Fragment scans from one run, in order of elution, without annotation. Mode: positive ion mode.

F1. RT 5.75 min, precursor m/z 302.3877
[81.0944,13];[83.1076,50];[89.0844,16];[95.1116,100];[96.1175,18];[97.1272,60];[123.1497,22];[131.9953,18];[167.1337,28];[171.1727,15];[187.1268,23];[187.1922,10];[195.1658,22];[199.1854,19];[241.2084,14];[243.2365,11];[274.7738,33];[275.2047,16];[300.1956,21];[300.3754,16]

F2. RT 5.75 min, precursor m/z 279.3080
[79.0781,26];[81.0931,58];[82.0937,13];[83.0967,13];[91.0763,12];[95.1123,73];[109.1326,45];[110.1347,12];[123.1511,68];[127.1060,10];[133.1384,12];[135.1207,11];[137.1371,16];[137.1684,42];[147.1566,18];[149.0611,19];[151.1890,25];[163.1906,10];[169.1750,14];[195.2290,13];[209.2114,14];[218.1759,17];[222.1713,11];[223.1783,10];[223.2340,18];[261.3003,16];[277.2843,12];[279.3114,100]

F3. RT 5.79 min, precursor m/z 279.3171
[81.0950,72];[82.1003,14];[85.0895,9];[90.1180,9];[93.0995,24];[95.1163,57];[96.1185,16];[97.0998,11];[109.1342,44];[111.1504,14];[121.1024,7];[121.1379,7];[123.1525,46];[137.1743,29];[145.1405,6];[147.1611,10];[151.1977,13];[163.1584,8];[165.1769,10];[165.2112,14];[173.1932,9];[179.1982,12];[181.1788,10];[210.2198,8];[223.2334,14];[279.3160,100]

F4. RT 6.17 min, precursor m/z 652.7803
[81.1060,9];[83.1200,6];[87.0807,5];[89.0987,47];[95.1268,5];[102.1116,3];[107.1332,4];[109.1487,9];[117.1436,4];[121.1547,9];[133.1434,44];[135.1758,6];[143.1679,99];[144.1729,9];[171.2117,100];[172.2166,11];[177.1890,18];[199.2556,85];[221.2337,9];[265.2793,5];[371.3854,5];[375.3605,10];[635.7480,58];[636.7523,18];[637.7534,5];[649.6771,6];[650.6732,4];[652.7833,53]

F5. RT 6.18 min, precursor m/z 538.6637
[79.0894,11];[81.1069,7];[85.0666,5];[87.0826,5];[89.0977,53];[90.1025,8];[95.1284,9];[111.1302,6];[117.1208,5];[121.1532,6];[125.1519,6];[133.1431,58];[163.2141,7];[171.2117,13];[177.1884,27];[178.1893,6];[189.2419,5];[221.2310,5];[239.2485,6];[261.2430,5];[283.2958,14];[287.2714,18];[341.4153,6];[416.5022,5];[521.6306,100];[522.6317,22];[537.0840,5];[538.6632,28]

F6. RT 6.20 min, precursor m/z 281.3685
[79.0895,100];[81.1046,82];[91.0929,45];[94.1196,33];[95.1259,86];[97.1060,37];[99.1265,24];[105.1190,24];[107.1331,63];[109.1120,28];[109.1450,77];[110.1508,28];[119.1381,22];[121.1588,45];[123.1343,23];[137.1564,87];[141.1550,23];[144.1412,29];[147.1859,48];[149.1979,51];[151.1688,29];[153.1971,23];[167.2184,23];[175.2215,50];[179.2055,44];[180.1633,22];[211.2626,25];[225.2851,32]

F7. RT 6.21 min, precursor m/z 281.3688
[81.1043,66];[91.0934,20];[92.0956,19];[93.1102,42];[95.1274,100];[98.1083,14];[99.1228,19];[102.9934,15];[105.1124,14];[107.1325,21];[109.1448,20];[110.1493,14];[113.1455,24];[119.1336,38];[121.1515,20];[125.1495,16];[133.1623,36];[135.1722,40];[136.1782,11];[137.1522,22];[139.1770,24];[147.1827,30];[149.1973,71];[151.1805,45];[161.2044,54];[167.2132,13];[175.2246,19];[179.2162,20]

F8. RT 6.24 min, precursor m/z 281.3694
[79.0866,28];[81.1057,90];[91.0924,31];[93.1104,47];[95.1280,100];[97.1048,25];[105.1162,37];[107.1304,44];[109.1130,15];[109.1490,67];[115.1230,15];[119.1373,44];[121.1528,28];[125.1492,19];[133.1593,58];[137.1549,39];[139.1717,21];[147.1777,19];[149.1917,26];[151.1791,28];[153.1927,22];[161.2027,53];[165.1983,47];[167.2159,19];[175.2239,23];[177.1916,15];[179.2204,42];[193.2392,26]

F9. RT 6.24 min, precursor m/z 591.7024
[79.0887,7];[81.1070,8];[87.0829,7];[89.0988,72];[91.0947,5];[95.1270,14];[99.1231,5];[102.1120,11];[109.1471,11];[117.1443,8];[121.1538,11];[124.0602,38];[133.1443,45];[135.1729,10];[149.1937,7];[177.1884,17];[327.3457,8];[334.3856,30];[348.4024,23];[349.4043,5];[352.4036,74];[353.4017,11];[366.4244,40];[469.5566,5];[572.7177,20];[573.7184,8];[588.6705,100];[589.6701,39]

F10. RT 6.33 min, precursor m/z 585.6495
[89.0980,2];[117.1400,1];[133.1432,2];[135.1740,1];[171.2104,1];[172.2138,1];[173.2070,1];[177.1913,1];[199.2513,1];[200.2542,1];[413.4285,1];[441.4785,1];[583.6298,5];[584.1301,1];[585.6483,100]

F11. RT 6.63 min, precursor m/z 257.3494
[75.0744,23];[81.1015,13];[82.1058,7];[83.1188,78];[84.0383,18];[89.0941,82];[95.1242,52];[97.1043,12];[99.1228,11];[101.1045,15];[103.1153,100];[111.1245,14];[113.1412,15];[115.1213,12];[117.1430,33];[121.1403,22];[122.1525,12];[129.1356,11];[135.1709,23];[139.1552,11];[140.1721,16];[149.1914,30];[159.2010,15];[167.2087,32];[173.2160,14];[181.2267,12];[199.2474,10];[237.7732,15]

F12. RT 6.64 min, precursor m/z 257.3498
[79.0843,27];[83.1195,76];[89.0962,100];[95.1234,98];[97.1051,32];[102.1066,32];[111.1200,26];[112.1292,29];[117.1336,41];[125.1465,11];[131.1588,31];[135.1587,21];[141.1842,31];[163.2077,23];[167.2135,49];[177.2161,19];[233.2966,30];[242.3032,27]

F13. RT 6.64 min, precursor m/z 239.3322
[81.1024,100];[83.1187,17];[89.0866,19];[95.1141,15];[95.1230,20];[96.1262,22];[109.1465,32];[123.1647,18];[137.1833,17];[163.1437,21]

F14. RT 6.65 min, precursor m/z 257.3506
[81.1010,42];[89.0965,80];[93.1066,29];[103.1137,18];[115.1191,35];[118.1400,26];[121.1470,25];[122.1540,62];[139.1438,20];[139.1684,47];[143.1466,23];[145.1811,59];[154.1914,17];[163.2115,100];[165.0946,18];[168.2125,15];[186.2142,32]

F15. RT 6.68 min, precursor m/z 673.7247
[81.1027,2];[83.1195,1];[103.0829,2];[105.1138,1];[149.1928,1];[171.2078,28];[172.2146,1];[199.2464,2];[231.1782,2];[275.2228,1];[331.3021,1];[363.3147,6];[364.3121,3];[389.3445,1];[407.3545,4];[615.6942,6];[616.6961,3];[670.7840,1];[671.7048,2];[673.7239,100]

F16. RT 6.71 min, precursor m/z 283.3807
[79.0883,20];[81.1034,63];[83.1199,100];[91.0940,23];[93.1107,77];[94.1102,16];[95.1240,38];[97.1053,79];[107.1301,43];[109.1462,44];[111.1260,47];[112.1325,18];[121.1515,69];[122.1537,27];[123.1663,29];[125.1479,96];[126.1508,16];[134.1513,71];[135.1731,63];[139.1700,59];[149.1937,64];[153.1909,52];[167.2115,73];[168.2106,17];[171.2110,39];[181.2310,21];[185.2298,16];[211.2262,15]

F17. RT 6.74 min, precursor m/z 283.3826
[79.0890,21];[81.1047,35];[89.0986,21];[93.1096,21];[95.1252,42];[97.1070,50];[106.0872,13];[106.1102,17];[107.1304,70];[109.1464,33];[111.1295,17];[112.1326,13];[115.0980,14];[115.1213,34];[119.1349,12];[121.1520,16];[123.1652,16];[125.1478,56];[134.1532,64];[135.1730,72];[139.1731,38];[140.1028,13];[143.1670,36];[149.1945,100];[153.1918,29];[167.2152,38];[180.2239,12];[210.2210,21]

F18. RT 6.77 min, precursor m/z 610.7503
[81.1050,5];[89.0986,57];[95.1263,6];[103.0828,4];[109.1492,7];[133.1426,56];[134.1453,3];[177.1872,29];[221.2340,6];[309.3235,3];[327.3391,9];[331.3145,14];[593.7172,100];[594.7212,28];[595.7186,5];[610.7493,68]

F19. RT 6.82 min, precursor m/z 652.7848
[171.2128,100];[172.2167,12];[199.2555,8];[652.7841,29]

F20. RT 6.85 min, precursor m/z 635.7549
[171.2135,100];[172.2175,8];[199.2569,4]

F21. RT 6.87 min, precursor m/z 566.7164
[79.0888,17];[81.1067,29];[89.1002,48];[93.1145,9];[95.1287,25];[97.1086,9];[107.1303,6];[109.1500,19];[111.1309,7];[115.1283,8];[121.1568,34];[125.1504,14];[129.1483,7];[133.1454,62];[135.1768,27];[139.1725,13];[143.1698,12];[153.1963,14];[157.1959,9];[171.2139,14];[177.1911,47];[195.2066,8];[283.2985,16];[287.2720,16];[529.7313,21];[549.6797,100];[550.6807,30];[566.7171,30]

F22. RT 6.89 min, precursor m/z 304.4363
[80.0861,100];[81.0917,5]

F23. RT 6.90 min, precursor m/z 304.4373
[80.0863,100];[81.0943,4]

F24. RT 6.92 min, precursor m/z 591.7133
[171.2150,100];[172.2189,11]

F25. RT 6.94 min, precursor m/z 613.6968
[171.2127,1];[227.3006,2];[311.4297,2];[469.5174,1];[613.6967,100]

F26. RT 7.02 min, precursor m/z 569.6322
[81.1035,1];[89.0963,1];[133.1402,1];[567.6175,1];[569.6324,100]

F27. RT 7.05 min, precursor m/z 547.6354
[171.2049,83];[172.2082,7];[199.2474,6];[227.2895,100]

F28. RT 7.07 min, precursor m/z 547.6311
[171.2037,83];[172.2074,8];[227.2878,100];[228.2913,14]

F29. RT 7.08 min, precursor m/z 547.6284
[171.2026,63];[172.2062,7];[227.2865,100];[228.2907,15]

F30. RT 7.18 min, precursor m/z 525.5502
[89.0911,1];[95.1191,1];[109.1411,1];[133.1324,1];[171.1920,1];[177.1717,1];[199.2359,2];[227.2757,21];[228.2780,2];[255.3152,2];[525.5511,100]

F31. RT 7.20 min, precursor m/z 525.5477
[87.0717,1];[89.0886,1];[95.1173,1];[97.1296,1];[133.1267,1];[142.0720,2];[147.1636,1];[151.1944,1];[171.1968,1];[177.1676,1];[199.2347,1];[227.2748,20];[228.2776,3];[229.2836,1];[255.3154,1];[522.5225,2];[523.0282,2];[523.5331,1];[525.5478,100]

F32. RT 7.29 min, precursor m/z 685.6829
[117.1240,1];[199.2254,2];[200.2291,1];[227.2666,3];[228.2694,1];[311.3846,1];[312.3852,1];[485.4460,2];[513.4846,1];[682.7327,1];[683.6640,1];[685.6827,100]

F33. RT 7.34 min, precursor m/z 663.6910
[171.1861,31];[172.1897,3];[199.2251,100];[200.2289,11];[227.2643,99];[228.2679,14];[255.3033,32];[256.3068,5];[339.4209,21]

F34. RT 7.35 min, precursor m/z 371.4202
[83.0731,7];[101.0881,36];[111.0753,28];[129.0911,100];[130.0948,5];[147.1065,46]

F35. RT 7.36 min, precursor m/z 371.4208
[83.0731,4];[101.0886,25];[111.0756,22];[129.0911,100];[130.0946,5];[147.1069,60]

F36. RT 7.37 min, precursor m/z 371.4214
[83.0740,5];[101.0890,25];[111.0757,24];[129.0912,100];[130.0959,6];[147.1070,53]

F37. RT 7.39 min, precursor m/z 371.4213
[83.0734,5];[101.0888,30];[111.0760,22];[129.0910,100];[130.0949,6];[147.1066,53];[148.1108,4];[241.2486,4]

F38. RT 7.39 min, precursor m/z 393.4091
[95.1135,3];[97.1361,3];[119.0807,2];[119.1252,4];[121.0627,1];[141.1111,2];[147.1583,1];[149.0635,20];[150.0686,4];[163.1581,3];[164.1993,2];[166.1224,2];[167.0803,12];[177.1253,3];[227.2564,2];[231.2805,1];[261.3252,1];[263.1324,2];[274.3323,1];[277.2637,2];[281.2383,2];[317.2982,1];[391.4088,3];[391.4583,1];[393.4097,100]

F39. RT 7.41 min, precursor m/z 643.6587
[641.6421,85];[643.6585,100]

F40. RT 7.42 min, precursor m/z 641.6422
[133.1249,1];[199.2244,1];[200.2312,1];[227.2658,1];[228.2684,1];[311.3782,1];[312.3881,1];[339.4223,5];[441.4056,1];[442.4059,1];[469.4481,1];[638.6913,1];[639.6280,2];[641.6425,100]

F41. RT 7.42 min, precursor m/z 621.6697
[89.0857,5];[133.1232,3];[199.2257,96];[200.2296,12];[227.2650,100];[228.2698,14];[339.4225,50]

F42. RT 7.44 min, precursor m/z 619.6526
[171.1851,5];[199.2252,100];[200.2292,10];[227.2646,100];[228.2674,12];[255.3037,6];[339.4206,18];[340.4232,4]

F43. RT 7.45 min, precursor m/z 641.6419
[199.2266,1];[200.2296,1];[227.2656,1];[228.2690,1];[339.4211,2];[441.4055,1];[469.4470,1];[641.6414,100]

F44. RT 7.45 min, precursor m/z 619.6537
[171.1864,19];[199.2256,97];[200.2290,11];[227.2647,100];[228.2680,12];[255.3036,24];[339.4216,9]

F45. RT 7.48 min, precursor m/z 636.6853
[81.0952,4];[171.1868,83];[172.1896,3];[199.2258,68];[200.2300,11];[227.2648,69];[228.2688,10];[255.3040,100];[256.3065,16];[311.3828,13];[413.3647,4];[469.4442,3];[636.6852,26]

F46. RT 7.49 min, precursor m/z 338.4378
[81.0925,51];[83.1095,100];[85.0879,17];[93.0976,15];[95.1129,36];[97.0956,16];[97.1281,86];[100.1034,38];[109.1334,55];[111.1095,33];[111.1474,45];[114.1236,16];[121.1397,14];[123.1549,24];[125.1308,23];[125.1666,16];[128.1445,24];[135.1512,17];[142.1670,17];[151.1875,14];[163.1970,15];[170.2051,15];[181.2094,17];[209.2483,15];[212.2641,19];[226.2816,20];[233.2881,19];[254.3172,18]

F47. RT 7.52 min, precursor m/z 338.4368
[81.0932,51];[83.1092,94];[84.1139,28];[86.0850,23];[95.1143,21];[97.0916,19];[97.1288,100];[100.1066,21];[111.1494,25];[112.1515,16];[114.1232,77];[121.1357,30];[123.1492,23];[125.1327,39];[128.1452,39];[135.1556,40];[142.1666,16];[149.1720,20];[151.1924,22];[153.1759,17];[156.1808,20];[163.1924,22];[170.1973,29];[181.2060,18];[198.2446,20];[209.2476,20];[212.2621,19];[268.3377,23]

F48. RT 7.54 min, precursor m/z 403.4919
[83.1097,8];[89.0453,5];[89.0848,100];[96.1164,7];[107.0997,12];[109.1309,6];[111.1485,15];[123.0585,5];[133.1204,25];[151.1377,46];[165.1138,5];[175.1064,7];[193.2253,10];[227.2634,10];[283.3365,7];[339.2195,9];[367.4005,10];[401.2370,6];[401.4053,5]

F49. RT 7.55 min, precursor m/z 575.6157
[199.2252,86];[200.2288,12];[227.2652,100];[228.2702,13]

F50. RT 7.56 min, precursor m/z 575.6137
[171.1864,5];[199.2250,100];[200.2298,9];[227.2642,97];[228.2674,14];[255.3026,6]

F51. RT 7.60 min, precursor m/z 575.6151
[95.1133,4];[171.1871,52];[172.1902,8];[199.2255,88];[200.2283,13];[227.2648,100];[228.2682,14];[255.3047,65];[256.3083,12]

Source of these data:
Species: Homo sapiens
MS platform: maXis
Preparation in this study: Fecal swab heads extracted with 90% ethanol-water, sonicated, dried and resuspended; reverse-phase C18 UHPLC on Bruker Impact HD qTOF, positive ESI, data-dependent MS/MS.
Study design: Fecal swab extracts from American Gut participants were profiled by untargeted LC-MS/MS. The design compares people who eat more than 30 types of plants per week with those who eat fewer than 10.
Extract: 90% ethanol-water
Material: feces (swab extract)
Title: AMG Veg 500 09222016
